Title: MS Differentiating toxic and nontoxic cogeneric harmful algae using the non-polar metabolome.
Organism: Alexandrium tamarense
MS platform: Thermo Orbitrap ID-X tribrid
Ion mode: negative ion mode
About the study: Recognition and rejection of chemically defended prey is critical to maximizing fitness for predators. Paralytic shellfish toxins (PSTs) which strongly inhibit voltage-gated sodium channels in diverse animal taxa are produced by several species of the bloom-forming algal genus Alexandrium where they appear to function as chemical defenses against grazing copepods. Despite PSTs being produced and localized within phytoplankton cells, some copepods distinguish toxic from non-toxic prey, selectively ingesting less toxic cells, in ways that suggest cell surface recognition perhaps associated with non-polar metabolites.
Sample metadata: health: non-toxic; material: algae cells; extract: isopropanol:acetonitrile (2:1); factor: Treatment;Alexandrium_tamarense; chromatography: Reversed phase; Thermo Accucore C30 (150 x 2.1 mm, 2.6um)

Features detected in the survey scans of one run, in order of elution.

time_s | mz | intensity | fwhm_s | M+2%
398 | 1169.919 | 4.7e5 | 3 | 36
398 | 1604.904 | 3.3e5 | 4 | 67
398 | 1028.569 | 2.5e5 | 2 | -
398 | 1437.887 | 2.5e5 | 4 | 42
398 | 713.557 | 1.7e5 | 3 | -
398 | 1085.644 | 1.7e5 | 3 | -
398 | 1451.902 | 1.4e5 | 3 | -
398 | 481.463 | 1.4e5 | 8 | -
398 | 685.562 | 1.4e5 | 2 | -
398 | 1294.910 | 1.1e5 | 3 | -
398 | 1155.737 | 1.1e5 | 2 | -
398 | 1051.603 | 1.0e5 | 5 | -
399 | 674.886 | 6.1e5 | 4 | -
399 | 1011.608 | 4.1e5 | 3 | 33
399 | 1281.832 | 1.6e5 | 4 | -
399 | 1005.597 | 1.5e5 | 3 | -
399 | 704.583 | 1.4e5 | 2 | -
399 | 1202.653 | 1.3e5 | 2 | -
400 | 825.662 | 5.6e5 | 4 | 16
400 | 1100.750 | 3.6e5 | 4 | -
400 | 1270.814 | 1.5e5 | 3 | 82
400 | 1232.841 | 1.4e5 | 3 | -
400 | 906.705 | 1.2e5 | 2 | -
400 | 1079.714 | 5.9e5 | 3 | -
400 | 675.889 | 2.5e5 | 2 | -
400 | 173.435 | 1.8e5 | 9 | -
400 | 1672.136 | 1.3e5 | 3 | 75
401 | 195.811 | 1.4e5 | 3 | -
401 | 350.988 | 1.2e5 | 13 | -
401 | 199.805 | 1.0e5 | 3 | -
401 | 1049.731 | 3.2e5 | 4 | -
401 | 1080.718 | 1.8e5 | 4 | -
402 | 1469.368 | 5.9e5 | 3 | -
402 | 975.682 | 3.8e5 | 3 | -
402 | 799.646 | 3.0e5 | 4 | -
402 | 1409.894 | 2.3e5 | 3 | -
402 | 197.808 | 1.8e5 | 4 | -
402 | 1476.829 | 1.7e5 | 3 | -
402 | 1335.879 | 1.6e5 | 3 | 39
402 | 973.735 | 1.4e5 | 3 | -
402 | 950.723 | 1.2e5 | 3 | -
403 | 1987.436 | 4.2e5 | 2 | 91
403 | 1182.827 | 3.8e5 | 3 | 26
404 | 946.693 | 5.9e5 | 4 | 28
404 | 1936.429 | 1.7e5 | 2 | 58
405 | 1045.805 | 4.2e5 | 5 | 29
405 | 705.576 | 4.2e5 | 3 | -
405 | 1003.713 | 4.3e5 | 3 | 21
405 | 903.636 | 2.2e5 | 5 | -
405 | 797.609 | 1.2e5 | 3 | -
406 | 856.689 | 2.7e5 | 4 | -
406 | 801.662 | 2.1e5 | 3 | -
406 | 1045.532 | 1.6e5 | 3 | -
406 | 1987.468 | 1.3e5 | 2 | -
406 | 975.532 | 1.3e5 | 4 | -
406 | 1989.476 | 1.3e5 | 2 | -
406 | 1245.827 | 1.2e5 | 3 | -
406 | 527.448 | 1.1e5 | 3 | -
406 | 1409.895 | 4.3e5 | 3 | 51
406 | 720.371 | 4.3e5 | 3 | -
406 | 1143.734 | 1.7e5 | 3 | -
406 | 844.595 | 1.2e5 | 3 | -
407 | 1101.762 | 3.9e5 | 3 | 34
407 | 1543.387 | 4.2e5 | 3 | -
407 | 1227.810 | 2.4e5 | 3 | 40
407 | 1359.879 | 1.6e5 | 3 | 51
408 | 1059.820 | 5.9e5 | 4 | 27
408 | 959.739 | 2.4e5 | 3 | -
410 | 1161.739 | 1.8e5 | 4 | 21
410 | 955.740 | 1.6e5 | 3 | -
410 | 803.677 | 3.6e5 | 4 | -
410 | 1056.773 | 1.7e5 | 3 | -
410 | 1157.752 | 1.4e5 | 3 | -
410 | 925.571 | 1.4e5 | 3 | -
410 | 173.436 | 1.2e5 | 12 | -
410 | 1005.756 | 1.2e5 | 4 | -
411 | 1011.571 | 4.4e5 | 4 | 24
411 | 684.547 | 4.1e5 | 3 | -
411 | 1722.302 | 2.1e5 | 3 | 56
411 | 815.576 | 1.6e5 | 3 | -
411 | 977.709 | 1.5e5 | 6 | -
411 | 1663.331 | 1.2e5 | 2 | -
411 | 1045.532 | 6.1e5 | 3 | 34
411 | 1093.719 | 2.4e5 | 4 | 36
411 | 231.932 | 2.2e5 | 6 | -
411 | 1349.826 | 1.8e5 | 3 | -
411 | 717.713 | 1.1e5 | 4 | -
411 | 509.495 | 1.1e5 | 13 | -
411 | 718.716 | 1.0e5 | 2 | -
412 | 1617.405 | 3.5e5 | 3 | -
412 | 1183.768 | 3.3e5 | 3 | -
412 | 607.578 | 3.3e5 | 4 | -
412 | 765.625 | 1.3e5 | 4 | -
412 | 1119.734 | 1.2e5 | 3 | -
412 | 917.652 | 2.1e5 | 4 | -
412 | 1130.787 | 1.6e5 | 4 | -
412 | 926.723 | 1.3e5 | 4 | -
413 | 1027.725 | 2.3e5 | 6 | -
413 | 1222.857 | 2.2e5 | 4 | 31
413 | 952.738 | 1.1e5 | 4 | -
